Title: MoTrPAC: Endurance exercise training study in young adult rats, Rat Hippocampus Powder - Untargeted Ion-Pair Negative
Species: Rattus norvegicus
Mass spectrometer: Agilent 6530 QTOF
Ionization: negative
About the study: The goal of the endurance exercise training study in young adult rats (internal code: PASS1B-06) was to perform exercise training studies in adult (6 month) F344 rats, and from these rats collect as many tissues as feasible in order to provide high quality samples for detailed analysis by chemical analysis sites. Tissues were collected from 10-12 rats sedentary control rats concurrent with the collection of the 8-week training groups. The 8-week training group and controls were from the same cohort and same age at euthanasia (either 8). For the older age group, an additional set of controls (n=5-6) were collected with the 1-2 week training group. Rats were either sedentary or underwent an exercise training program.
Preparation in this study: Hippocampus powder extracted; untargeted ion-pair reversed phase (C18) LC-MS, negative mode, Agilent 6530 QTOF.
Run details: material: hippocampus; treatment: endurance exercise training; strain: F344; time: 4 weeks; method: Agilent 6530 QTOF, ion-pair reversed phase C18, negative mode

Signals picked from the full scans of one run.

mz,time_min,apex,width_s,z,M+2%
753.292,15.24,6.8e3,6,1,-
838.269,15.24,6.4e3,5,1,-
418.318,15.24,6.3e3,7,-,-
528.310,15.26,9.5e3,8,1,-
1004.336,15.26,6.7e3,7,1,25
452.278,15.28,2.5e4,8,1,5
1166.690,15.28,6.6e3,7,1,-
146.966,15.29,2.5e4,17,-,-
437.291,15.29,2.0e4,6,1,6
1078.652,15.29,1.8e4,8,1,24
1122.664,15.29,1.0e4,7,1,24
605.479,15.29,9.8e3,5,1,-
897.230,15.29,8.7e3,10,1,8
480.309,15.29,6.5e3,10,-,-
1119.688,15.29,6.3e3,8,1,24
554.347,15.31,2.9e5,7,1,6
557.321,15.31,2.8e5,8,1,6
227.202,15.31,4.3e4,6,1,-
1052.653,15.31,3.7e4,7,1,20
722.534,15.31,3.0e4,6,1,13
642.298,15.31,2.6e4,10,1,-
639.324,15.31,2.2e4,8,1,9
636.349,15.31,2.2e4,9,1,11
1049.679,15.31,1.6e4,8,1,22
1137.630,15.31,1.4e4,7,1,21
1075.670,15.31,1.1e4,7,1,26
727.276,15.31,9.6e3,10,1,13
312.179,15.31,6.9e3,8,-,-
309.205,15.31,6.8e3,7,1,-
990.586,15.33,3.1e4,6,1,16
1034.612,15.33,2.4e4,7,1,18
1031.636,15.33,1.8e4,7,1,22
812.253,15.33,1.5e4,10,1,9
946.559,15.34,3.4e4,7,-,-
943.584,15.34,3.3e4,7,1,17
987.610,15.34,2.5e4,7,1,18
321.210,15.34,1.7e4,6,1,-
1038.642,15.34,1.0e4,7,1,25
899.558,15.36,3.5e4,7,1,15
902.533,15.36,2.8e4,7,1,-
991.629,15.36,1.4e4,5,1,19
994.616,15.36,1.3e4,7,1,20
1030.353,15.36,6.1e3,8,1,28
855.531,15.38,3.0e4,7,1,17
811.504,15.38,2.7e4,6,1,13
950.590,15.38,2.0e4,7,1,20
858.507,15.38,1.9e4,6,1,18
948.612,15.38,1.1e4,8,1,-
814.482,15.38,8.9e3,7,1,21
478.294,15.39,3.3e4,7,1,-
903.586,15.39,2.9e4,6,1,17
906.563,15.39,2.0e4,6,1,19
767.478,15.39,1.7e4,7,1,12
723.452,15.39,8.5e3,6,1,15
563.271,15.39,6.3e3,7,-,-
421.292,15.41,1.1e5,6,1,4
580.362,15.41,9.1e4,8,1,8
859.561,15.41,3.4e4,6,1,15
815.536,15.41,3.4e4,6,1,14
862.538,15.41,1.8e4,6,1,12
818.512,15.41,9.6e3,7,1,16
418.317,15.41,7.0e3,6,1,-
358.296,15.41,6.5e3,6,1,-
583.336,15.43,1.0e5,8,1,7
668.314,15.43,1.3e4,7,1,-
59.015,15.43,1.2e4,16,-,-
665.340,15.43,8.1e3,7,1,16
662.364,15.43,8.0e3,9,1,23
753.291,15.43,6.6e3,7,1,-
838.268,15.43,6.6e3,9,1,-
771.510,15.44,2.6e4,7,1,16
727.484,15.44,1.7e4,7,1,12
848.580,15.46,9.2e3,5,1,23
683.458,15.46,8.2e3,7,1,-
327.233,15.48,6.1e4,6,1,4
412.210,15.48,1.6e4,6,1,-
409.236,15.48,1.2e4,6,1,-
599.320,15.49,4.1e4,6,1,10
653.454,15.53,6.9e3,4,1,-
447.308,15.54,6.1e4,7,1,6
436.283,15.54,1.4e4,7,-,-
473.283,15.56,6.5e4,6,1,6
824.582,15.56,1.0e4,7,1,24
737.487,15.56,9.9e3,7,1,14
798.565,15.56,7.3e3,7,1,17
303.233,15.58,6.7e5,6,1,3
629.455,15.58,1.3e5,6,1,12
388.211,15.58,9.3e4,7,1,4
607.473,15.58,8.4e4,6,1,10
385.236,15.58,5.2e4,7,1,4
711.459,15.58,1.4e4,6,1,11
714.433,15.58,1.3e4,6,1,16
467.239,15.58,1.3e4,9,1,6
955.676,15.58,1.2e4,6,1,20
524.300,15.59,1.6e4,7,1,8
470.214,15.59,1.2e4,8,1,-
473.188,15.59,6.9e3,8,1,-
462.299,15.64,1.1e5,8,1,5
632.255,15.64,9.8e3,9,1,10
601.418,15.64,8.7e3,6,1,15
